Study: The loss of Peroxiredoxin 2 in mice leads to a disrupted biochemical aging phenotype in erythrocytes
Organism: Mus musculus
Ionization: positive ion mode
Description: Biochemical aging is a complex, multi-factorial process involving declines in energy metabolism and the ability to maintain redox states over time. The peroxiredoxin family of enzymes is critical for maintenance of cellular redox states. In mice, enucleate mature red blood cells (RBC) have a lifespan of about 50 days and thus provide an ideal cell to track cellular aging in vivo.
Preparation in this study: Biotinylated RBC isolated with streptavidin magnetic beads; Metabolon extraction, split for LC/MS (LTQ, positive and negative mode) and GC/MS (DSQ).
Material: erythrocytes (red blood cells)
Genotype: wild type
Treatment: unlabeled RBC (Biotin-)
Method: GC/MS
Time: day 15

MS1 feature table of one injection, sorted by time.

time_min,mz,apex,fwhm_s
17.27,315.0,6.0e4,2
17.28,97.0,6.1e4,2
17.28,176.7,1.0e5,3
17.28,340.4,1.0e5,1
17.28,190.4,7.4e4,3
17.29,415.1,9.0e4,3
17.29,269.1,6.0e4,3
17.30,339.5,6.0e4,2
17.31,146.4,1.1e5,3
17.31,192.5,1.1e5,2
17.31,87.0,6.4e4,2
17.32,280.7,2.7e5,1
17.32,145.9,7.2e4,3
17.32,119.1,6.1e4,1
17.32,195.1,6.3e4,1
17.33,264.4,8.6e4,2
17.33,103.0,6.7e4,2
17.34,89.1,6.4e4,3
17.34,133.9,6.4e4,3
17.34,78.0,6.2e4,4
17.34,72.3,2.4e5,1
17.34,135.1,1.2e5,3
17.34,399.2,6.7e4,2
17.35,340.5,1.8e5,2
17.35,210.1,7.2e4,4
17.35,268.1,7.0e4,2
17.35,401.1,6.4e4,4
17.36,70.9,9.7e4,1
17.36,431.2,6.2e4,2
17.36,97.3,7.9e4,1
17.36,67.1,7.8e4,1
17.36,295.1,6.9e4,4
17.37,119.2,7.3e4,2
17.37,179.1,6.6e4,1
17.37,193.1,2.2e5,18
17.37,279.6,9.4e4,1
17.37,325.9,7.2e4,3
17.37,132.2,6.7e4,6
17.37,313.3,6.3e4,2
17.38,310.9,1.4e5,2
